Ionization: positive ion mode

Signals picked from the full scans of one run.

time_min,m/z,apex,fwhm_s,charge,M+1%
11.61,334.261,2.7e1,5,-,-
11.61,182.982,2.2e1,4,-,-
11.61,101.077,8.8e0,4,-,-
11.62,500.298,1.5e1,4,-,-
11.62,100.015,1.4e1,4,-,-
11.62,984.581,1.2e1,3,-,-
11.62,243.227,1.2e1,3,-,-
11.64,412.221,2.2e1,6,-,-
11.64,287.645,1.9e1,8,-,-
11.64,288.641,1.7e1,4,-,-
11.65,633.216,2.9e1,3,-,-
11.65,111.987,1.1e1,4,-,-
11.66,115.967,1.8e1,5,-,-
11.66,546.810,1.1e1,3,-,-
11.67,115.971,1.4e1,4,-,-
11.68,494.328,1.5e1,7,-,-
11.69,158.966,3.2e1,9,-,-
11.69,581.290,1.1e1,4,-,-
11.69,533.362,1.6e1,3,-,-
11.69,547.380,1.6e1,4,-,-
11.70,354.285,4.9e1,9,-,-
11.71,141.964,5.8e1,5,-,-
11.71,472.273,1.5e1,5,-,-
11.72,471.255,3.4e1,3,-,-
11.73,261.229,5.5e1,13,-,-
11.73,182.985,3.2e1,5,-,-
11.73,539.305,1.3e1,4,-,-
11.73,102.097,1.2e1,4,-,-
11.74,598.331,1.9e1,10,-,-
11.74,117.963,9.1e0,5,-,-
11.75,336.266,2.8e1,4,-,-
11.75,465.266,1.1e1,6,-,-
11.75,115.967,2.1e1,4,-,-
11.76,471.265,3.1e1,4,-,-
11.78,523.289,3.7e1,4,-,-
11.78,336.271,3.5e1,5,-,-
11.78,184.989,2.4e1,12,-,-
11.78,113.022,1.8e1,10,-,-
11.78,145.961,1.2e1,4,-,-
11.80,529.272,1.0e1,4,-,-
11.80,130.975,1.2e1,9,-,-
11.81,100.017,8.8e0,7,-,-
11.82,597.321,4.4e1,3,-,-
11.82,201.010,1.4e1,11,-,-
11.82,487.259,1.0e1,3,-,-
11.83,101.076,1.7e1,7,-,-
11.83,130.969,1.3e1,9,-,-
11.84,338.287,1.2e1,6,-,-
11.84,100.014,1.1e1,5,-,-
11.85,489.281,5.8e1,4,-,-
11.85,165.993,1.4e1,9,-,-
11.86,616.481,2.2e1,4,-,-
11.86,243.891,1.3e1,6,-,-
11.86,117.963,1.1e1,6,-,-
11.86,433.247,5.1e1,5,-,-
11.86,184.993,3.0e1,6,-,-
11.86,128.957,1.9e1,13,-,-
11.87,139.990,4.4e1,11,-,-
11.87,507.296,3.2e1,3,-,-
11.87,158.971,3.0e1,11,-,-
11.87,415.236,2.3e1,6,-,-
11.87,508.289,1.2e1,3,-,-
11.88,572.449,4.1e1,11,-,-
11.88,523.298,3.4e1,3,-,-
11.88,533.381,2.9e1,9,-,-
11.88,143.964,2.7e1,12,-,-
11.89,261.234,2.2e1,4,-,-
11.89,141.003,1.8e1,5,-,-
11.90,471.260,2.2e1,6,-,-
11.91,322.305,4.1e1,5,-,-
11.91,434.247,2.1e1,4,-,-
11.91,241.895,1.8e1,15,-,-
11.91,279.238,5.0e1,4,-,-
11.91,467.376,3.5e1,6,-,-
11.91,111.525,3.1e1,27,-,-
11.91,542.434,2.8e1,4,-,-
11.91,511.394,2.2e1,4,-,-
11.91,577.402,1.5e1,4,-,-
11.92,467.362,3.0e1,4,-,-
11.92,529.428,3.0e1,4,-,-
11.92,145.959,1.3e1,7,-,-
11.92,243.896,1.2e1,5,-,-
11.93,291.262,4.9e1,8,-,-
11.93,468.402,4.5e1,7,-,-
11.94,349.305,2.5e1,4,-,-
11.95,533.369,3.1e1,3,-,-
11.95,352.321,3.0e1,13,-,-
11.95,511.403,1.9e1,6,-,-
11.95,415.221,1.4e1,2,-,-
11.95,434.255,1.3e1,4,-,-
11.96,100.513,4.3e1,24,-,-
11.97,498.409,5.1e1,3,-,-
11.97,158.969,3.0e1,7,-,-
11.97,143.967,2.6e1,10,-,-
11.97,425.366,2.3e1,4,-,-
11.97,305.274,1.1e1,4,-,-
11.97,313.916,9.1e0,3,-,-
11.99,402.302,5.2e1,7,-,-
11.99,597.310,4.1e1,9,-,-
11.99,507.285,3.3e1,10,-,-
